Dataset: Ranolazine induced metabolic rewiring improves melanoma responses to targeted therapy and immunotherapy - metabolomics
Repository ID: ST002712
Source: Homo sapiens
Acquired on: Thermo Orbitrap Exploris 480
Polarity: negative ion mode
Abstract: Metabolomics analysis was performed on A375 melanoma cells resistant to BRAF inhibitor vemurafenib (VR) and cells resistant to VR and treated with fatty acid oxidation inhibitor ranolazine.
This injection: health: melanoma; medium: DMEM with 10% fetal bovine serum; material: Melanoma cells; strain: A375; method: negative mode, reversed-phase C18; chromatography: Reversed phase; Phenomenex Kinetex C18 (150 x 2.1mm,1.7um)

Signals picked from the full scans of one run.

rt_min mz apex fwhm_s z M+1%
0.70 263.097 1.4e6 1 1 12
0.70 446.964 1.2e6 4 - -
0.70 690.994 1.1e6 4 1 20
0.70 292.011 9.3e5 8 - -
0.70 157.123 8.0e5 11 1 14
0.70 142.020 4.1e6 6 - -
0.70 209.004 3.6e6 8 1 8
0.70 388.984 8.5e5 6 - -
0.70 701.023 3.1e6 3 1 19
0.70 181.072 2.7e6 2 - -
0.70 523.001 2.5e6 4 1 12
0.70 605.004 1.6e6 4 1 15
0.70 552.991 1.4e6 4 - -
0.70 456.017 1.1e6 6 1 28
0.71 358.995 2.7e6 8 1 11
0.72 634.994 1.2e6 4 - -
0.72 141.017 8.9e7 2 - -
0.72 305.023 3.0e7 8 1 10
0.72 387.026 2.9e7 6 1 10
0.72 469.029 1.9e7 6 1 13
0.72 223.020 1.4e7 6 1 7
0.72 551.032 1.4e7 4 1 15
0.72 373.010 1.3e7 7 1 9
0.72 291.007 1.1e7 8 - -
0.72 455.014 9.5e6 7 - -
0.72 633.035 7.7e6 4 1 20
0.72 537.017 7.4e6 4 1 13
0.72 619.020 5.0e6 4 1 18
0.72 715.039 4.6e6 4 1 21
0.72 116.973 3.1e6 2 - -
0.72 440.998 2.4e6 5 - -
0.72 567.006 2.3e6 5 1 16
0.72 485.003 2.2e6 6 1 14
0.72 403.000 2.2e6 6 1 11
0.72 276.992 2.1e6 8 - -
0.72 649.010 2.0e6 4 1 15
0.72 797.041 1.4e6 3 1 26
0.72 320.997 1.2e6 6 1 10
0.72 470.988 1.2e6 6 1 13
0.72 687.007 1.0e6 4 - -
0.72 783.026 9.9e5 3 1 26
0.72 821.003 9.9e5 5 1 20
0.72 731.013 9.6e5 4 - -
0.72 806.987 8.7e5 5 - -
0.72 143.021 8.7e5 9 - -
0.72 716.997 8.0e5 3 - -
0.72 227.399 7.9e5 2 - -
0.75 112.986 2.1e6 3 - -
0.76 574.994 2.6e6 6 1 15
0.76 509.022 2.0e6 6 1 18
0.76 413.003 1.4e6 7 1 11
0.76 739.000 1.4e6 6 1 17
0.77 427.019 3.1e6 6 1 13
0.77 656.997 2.0e6 6 1 16
0.77 331.000 1.7e6 9 1 9
0.77 642.981 1.2e6 6 1 21
0.77 724.984 1.0e6 6 - -
0.77 495.006 1.0e6 6 1 13
0.77 141.017 6.8e7 1 - -
0.77 345.016 4.5e6 8 - -
0.77 263.013 2.8e6 8 1 8
0.77 560.978 1.5e6 6 1 15
0.77 113.022 1.0e6 6 - -
0.77 248.997 9.3e5 10 - -
0.78 181.009 3.5e6 6 - -
0.79 478.975 1.1e6 8 - -
0.79 680.958 7.4e5 5 1 32
0.79 141.017 5.8e7 3 - -
0.79 492.991 2.3e6 7 - -
0.79 614.986 8.6e5 5 - -
0.80 99.006 3.6e6 5 - -
0.80 410.987 2.3e6 8 1 13
0.80 532.983 9.1e5 6 1 17
0.80 127.001 1.5e7 2 - -
0.81 396.972 1.1e6 9 1 12
0.84 166.994 7.8e5 18 - -
0.84 141.017 3.3e7 6 - -
0.84 127.001 1.1e7 3 - -
0.84 181.009 3.0e6 3 - -
0.84 246.981 2.6e6 10 - -
0.84 328.984 1.9e6 8 1 8
0.84 368.977 9.8e5 7 1 7
0.84 450.980 9.0e5 7 1 12
0.84 314.969 8.3e5 13 1 9
0.84 84.991 7.7e5 6 - -
0.85 232.966 9.8e5 14 - -
0.88 204.971 1.0e6 11 1 4
0.88 286.974 8.9e5 9 - -
0.88 181.009 2.3e6 1 - -
0.88 223.020 1.9e6 5 - -
0.88 127.001 7.3e6 7 - -
0.88 83.025 2.5e6 6 - -
0.90 181.009 2.0e6 4 - -
0.94 116.929 7.6e5 15 - -
0.94 141.017 1.6e7 4 1 5
1.00 127.001 4.9e6 3 - -
1.02 141.017 1.2e7 5 - -
1.03 127.001 4.1e6 1 - -
1.06 83.025 1.8e6 1 - -
1.08 83.025 2.1e6 1 - -
1.10 141.017 9.7e6 6 - -
1.10 83.025 2.1e6 7 - -
1.15 127.001 3.3e6 1 - -
1.16 83.025 2.2e6 1 - -
1.19 141.017 6.7e6 5 - -
1.20 112.986 8.6e5 22 - -
1.20 83.025 2.1e6 2 - -
1.29 83.025 2.0e6 1 - -
1.30 141.017 5.5e6 6 - -
1.30 127.001 2.5e6 3 - -
1.30 83.025 2.3e6 2 - -
1.30 116.929 8.2e5 7 - -
1.32 83.025 1.9e6 2 - -
1.35 83.025 2.0e6 3 - -
1.37 83.025 2.0e6 3 - -
1.41 127.001 1.8e6 6 - -
1.43 83.025 2.1e6 4 - -
1.44 141.017 3.7e6 3 - -
1.50 141.017 3.2e6 3 - -
1.52 83.025 2.1e6 3 - -
1.52 116.929 9.5e5 23 - -
1.52 234.976 8.0e5 28 - -
1.55 141.017 2.9e6 2 - -
1.55 83.025 2.2e6 2 - -
1.57 234.976 8.8e5 16 - -
1.63 141.017 2.8e6 5 - -
1.63 83.025 2.1e6 4 - -
1.65 83.025 2.2e6 2 - -
1.77 203.083 2.3e6 1 1 12
1.79 261.134 8.8e5 1 1 13
1.79 157.087 8.9e5 2 1 7
1.79 353.049 1.0e6 1 1 18
1.80 224.919 1.6e6 2 - -
1.80 226.916 1.1e6 2 - -
1.80 269.103 2.6e7 2 1 14
1.80 329.124 9.6e6 2 1 17
1.80 221.082 1.2e6 2 1 12
1.80 215.129 8.9e5 2 1 12
1.80 112.986 8.0e5 15 - -
1.81 315.109 1.3e7 2 1 15
1.81 305.080 3.1e6 2 1 14
1.81 116.929 1.6e6 6 - -
1.81 157.123 9.9e5 56 - -
1.82 83.025 2.9e6 14 1 3
1.82 257.140 1.0e6 2 1 13
1.82 171.103 3.4e6 3 1 11
1.82 248.080 1.8e6 2 2 30
1.82 112.986 1.1e6 1 - -
1.82 185.118 1.0e6 2 1 10
1.82 89.024 8.2e5 25 - -
1.83 299.045 2.2e6 4 - -
1.83 331.140 1.5e6 3 1 15
1.84 239.078 2.1e7 2 - -
1.84 157.123 1.1e6 2 1 11
1.84 525.665 7.6e5 2 2 47
1.84 317.124 1.1e6 3 1 17
1.85 207.106 8.8e5 2 - -
1.85 271.119 8.6e5 3 1 12
1.85 285.083 9.1e6 6 - -
1.85 286.083 8.9e5 5 - -
1.86 239.078 2.4e7 4 1 7
1.86 299.099 8.6e6 6 1 8
1.86 127.001 2.7e6 4 1 3
1.86 112.986 1.6e6 4 - -
1.87 141.017 5.8e6 12 - -
1.87 207.106 1.2e6 1 - -
1.87 240.077 2.4e6 6 1 12
1.87 157.123 1.0e6 3 - -
1.88 221.067 8.3e5 6 - -
1.88 241.073 6.7e6 2 1 11
1.88 275.054 1.0e6 6 1 9
1.90 207.106 1.3e6 2 - -
1.91 127.001 2.0e6 4 - -
1.91 315.145 8.7e5 4 1 22
1.92 242.176 5.3e6 2 1 13
1.92 315.181 9.4e5 2 1 18
1.93 265.148 1.6e7 1 1 13
1.93 297.153 7.2e6 1 1 17
1.93 351.218 7.9e5 1 1 22
1.94 221.121 1.1e7 9 1 10
1.95 239.067 1.2e6 2 1 11
1.95 237.098 8.7e5 10 - -
1.96 311.169 1.8e7 2 1 18
1.96 309.174 2.4e6 2 1 14
1.96 491.192 9.9e5 2 1 31
1.97 353.200 1.7e6 2 1 16
1.98 116.929 4.3e6 8 - -
1.98 325.184 2.1e7 2 1 19
1.98 293.179 4.5e6 2 1 17
1.98 397.227 8.9e5 2 1 17
1.99 433.150 9.0e5 2 - -
2.00 213.150 2.0e6 2 - -
2.00 388.253 7.6e5 1 - -
2.01 339.200 2.2e7 1 1 19
2.01 599.320 6.0e6 1 1 28
2.01 420.130 4.7e6 3 - -
2.01 697.341 2.1e6 2 1 32
2.01 307.195 1.5e6 1 - -
2.01 429.180 1.4e6 7 - -
2.01 251.093 1.3e6 2 - -
2.01 443.142 1.1e6 4 - -
2.01 571.292 9.8e5 1 - -
2.01 403.140 3.3e8 2 1 23
2.01 775.297 3.1e6 2 - -
2.01 400.140 2.2e6 2 1 36
2.01 337.206 2.0e6 1 1 19
2.01 100.786 1.0e6 2 - -
2.01 557.276 7.6e5 2 - -
2.01 415.234 7.6e5 1 - -
2.01 417.155 8.3e8 2 1 25
2.01 393.111 3.5e7 3 1 22
2.01 715.276 8.6e6 2 1 48
2.01 202.079 7.6e6 2 1 16
2.01 227.401 3.7e6 2 - -
2.01 104.289 2.8e6 2 - -
2.01 453.271 2.6e6 5 1 31
2.01 751.910 1.1e6 2 2 119
2.01 737.895 8.9e5 1 2 69
2.02 930.980 1.6e6 2 2 72
2.02 421.133 1.4e6 3 - -
2.02 524.299 1.3e6 2 - -
2.02 916.966 1.0e6 1 - -
2.02 227.398 2.6e6 2 - -
2.02 473.283 2.2e6 1 1 29
2.02 776.301 1.6e6 2 - -
2.02 381.232 1.5e6 1 - -
2.02 903.463 9.6e5 2 2 74
2.03 116.929 8.6e6 4 - -
2.03 257.176 9.1e5 2 - -
2.03 747.517 8.8e5 2 - -
2.03 863.565 8.0e5 10 1 55
2.03 321.211 1.4e6 1 - -
2.04 293.176 3.0e6 2 1 19
2.04 117.929 9.3e5 7 - -
2.04 343.213 1.6e6 2 - -
2.04 283.264 1.3e6 19 - -
2.05 134.895 4.2e6 3 - -
2.05 446.170 1.6e6 14 - -
2.05 357.134 1.4e6 2 1 23
2.05 136.892 1.2e6 2 - -
2.05 419.151 1.2e6 12 - -
2.05 835.533 9.0e5 9 - -
2.06 215.051 7.5e5 2 - -
2.06 141.017 2.5e6 7 - -
2.06 789.548 2.4e6 9 - -
2.06 834.529 1.7e6 9 - -
2.07 787.533 1.1e6 9 - -
2.08 143.108 1.7e6 2 1 11
2.08 810.529 7.5e5 10 1 54
2.09 223.028 1.7e6 2 - -
2.09 299.186 8.3e5 2 1 23
2.09 445.150 7.9e5 2 1 27
2.09 788.545 5.0e6 9 - -
2.09 239.060 4.7e6 2 1 6
2.09 760.513 2.6e6 9 1 47
2.09 786.529 2.1e6 9 - -
2.09 480.310 1.2e6 4 1 26
2.09 837.548 8.7e5 9 - -
2.09 366.222 7.8e5 4 - -
2.10 293.176 1.3e6 2 1 17
2.10 836.545 1.7e6 10 - -
2.12 465.305 4.8e6 1 1 31
2.13 239.129 1.3e6 1 1 17
2.13 157.123 1.1e6 8 - -
2.14 227.165 1.3e6 2 1 16
2.15 435.122 1.4e6 1 1 26
2.16 371.244 9.5e5 1 1 23
2.17 157.123 1.5e7 1 1 6
2.17 365.164 3.5e6 16 1 11
2.17 487.419 2.4e6 1 1 27
2.17 255.197 1.8e6 1 1 15
2.17 211.134 1.7e6 1 1 15
2.17 366.222 1.5e6 5 - -
2.17 463.328 9.2e5 1 1 24
2.17 488.065 5.5e7 2 1 24
2.17 551.061 6.9e6 2 1 28
2.17 606.001 1.6e6 2 1 39
2.17 623.967 7.9e5 2 1 37
2.18 194.082 7.5e5 2 1 13
2.19 377.290 8.8e5 19 1 27
2.20 375.294 2.7e7 18 - -
2.20 865.503 3.0e6 2 1 52
2.20 366.221 1.9e6 2 1 15
2.20 403.289 1.1e6 16 - -
2.20 351.203 1.1e7 13 1 11
2.20 411.170 2.0e6 12 1 14
2.20 425.185 2.0e6 16 1 16
2.20 407.265 1.2e6 18 - -
2.20 428.874 1.1e6 1 - -
2.20 405.286 1.1e6 2 1 26
2.20 389.274 7.9e5 14 - -
2.20 306.197 7.4e5 7 1 20
2.21 519.391 3.1e6 10 1 30
2.21 449.295 8.0e5 5 1 25
2.22 389.292 8.6e5 3 1 19
2.22 313.079 2.9e6 1 - -
2.22 841.502 9.4e5 2 1 60
2.23 134.895 3.6e6 5 - -
2.23 141.017 2.5e6 10 - -
2.23 257.176 1.6e6 1 1 16
2.24 867.518 1.6e6 2 1 52
2.24 367.215 9.1e5 14 1 20
2.24 305.197 1.0e7 16 1 11
2.24 376.297 5.6e6 16 - -
2.24 470.261 1.6e6 22 - -
2.25 389.309 7.0e7 34 1 23
2.25 365.218 1.3e7 16 1 14
2.25 116.929 1.3e7 2 - -
2.25 388.156 9.9e6 2 1 23
2.25 467.287 5.2e6 20 1 23
2.25 533.406 3.9e6 12 1 31
2.25 501.435 3.4e6 1 1 29
2.25 477.344 1.5e6 2 1 27
2.25 817.503 1.2e6 2 1 56
2.25 255.233 1.2e6 36 - -
2.25 855.503 9.2e5 3 1 68
2.25 417.341 8.0e5 17 - -
2.25 171.139 1.3e7 1 1 11
2.27 114.934 9.0e5 2 - -
2.27 271.228 8.5e5 3 1 19
2.29 117.929 2.2e6 3 - -
2.29 881.519 1.9e6 2 1 48
2.29 366.221 1.4e6 2 - -
2.29 269.212 1.1e6 3 1 17
2.29 869.536 8.0e5 2 1 44
2.30 83.025 7.1e6 1 1 3
2.30 145.052 3.2e6 2 - -
2.30 131.036 1.5e6 2 - -
2.30 65.015 1.5e6 1 - -
2.30 157.052 9.6e5 1 - -
2.30 159.067 8.9e5 1 - -
2.30 68.014 8.1e5 2 - -
2.31 116.929 2.3e7 3 - -
2.31 445.353 7.7e6 4 1 30
2.31 117.929 2.8e6 2 - -
2.31 431.338 2.5e6 4 1 28
2.31 313.239 1.4e6 2 1 22
2.31 869.515 1.3e6 2 1 48
2.31 421.309 1.3e6 4 1 28
2.31 366.222 1.1e6 2 - -
2.32 114.934 1.2e6 3 - -
2.32 185.155 8.9e5 2 - -
2.32 343.171 2.8e6 2 1 23
2.33 117.929 2.6e6 1 - -
2.33 114.934 1.3e6 1 - -
2.33 158.939 1.2e6 6 - -
2.33 233.155 9.0e5 1 1 14
2.34 297.244 8.2e5 2 1 17
2.34 116.929 2.6e7 1 - -
2.34 333.228 2.2e6 1 1 15
2.34 907.534 1.4e6 2 1 58
2.34 185.155 1.3e6 1 1 13
2.35 819.520 1.9e6 2 1 53
2.35 433.317 8.1e5 2 1 29
2.36 141.017 2.2e6 5 - -
2.36 165.041 1.4e6 2 - -
2.37 431.302 1.3e6 1 - -
2.37 366.222 9.8e5 3 - -
2.38 158.939 1.4e6 3 - -
2.40 857.519 1.2e7 3 1 49
2.40 883.534 5.0e7 2 1 53
2.40 116.929 3.6e7 6 1 0
2.40 117.929 4.1e6 2 - -
2.40 98.171 2.6e6 2 - -
2.40 98.283 1.3e6 2 - -
2.41 205.160 1.4e6 1 1 14
2.41 83.025 2.3e6 2 - -
2.42 341.174 2.9e6 19 1 11
2.42 158.939 1.6e6 3 1 3
2.42 431.301 1.2e6 3 1 23
2.42 112.986 9.1e5 22 - -
2.43 909.550 3.0e6 3 1 54
2.44 116.929 2.9e7 1 - -
2.44 199.170 4.0e6 1 1 15
2.44 529.466 1.3e6 2 1 34
2.45 83.025 1.5e6 3 - -
2.45 833.519 7.7e6 4 1 50
2.45 117.929 4.5e6 4 - -
2.45 807.503 1.7e6 2 1 42
2.46 114.934 1.9e6 8 - -
2.46 303.181 7.8e5 2 1 12
2.47 289.166 8.4e5 2 1 13
2.48 141.017 1.7e6 2 - -
2.48 775.550 1.7e6 8 1 50
2.49 275.150 8.5e5 2 1 15
2.50 116.929 2.6e7 1 - -
2.51 261.134 8.1e5 2 1 14
2.51 859.534 6.3e6 4 1 50
2.51 158.939 1.8e6 2 - -
2.51 83.025 1.6e6 6 1 5
2.52 116.929 3.1e7 2 - -
2.52 114.934 1.7e6 7 - -
2.52 141.017 1.7e6 6 - -
2.53 117.929 3.5e6 4 - -
2.53 871.534 4.1e6 2 1 48
2.53 301.217 1.8e6 1 1 18
2.53 897.550 1.5e6 2 1 57
2.56 401.164 1.6e6 1 1 23
2.56 361.260 3.1e7 2 1 22
2.56 337.215 7.4e6 2 1 18
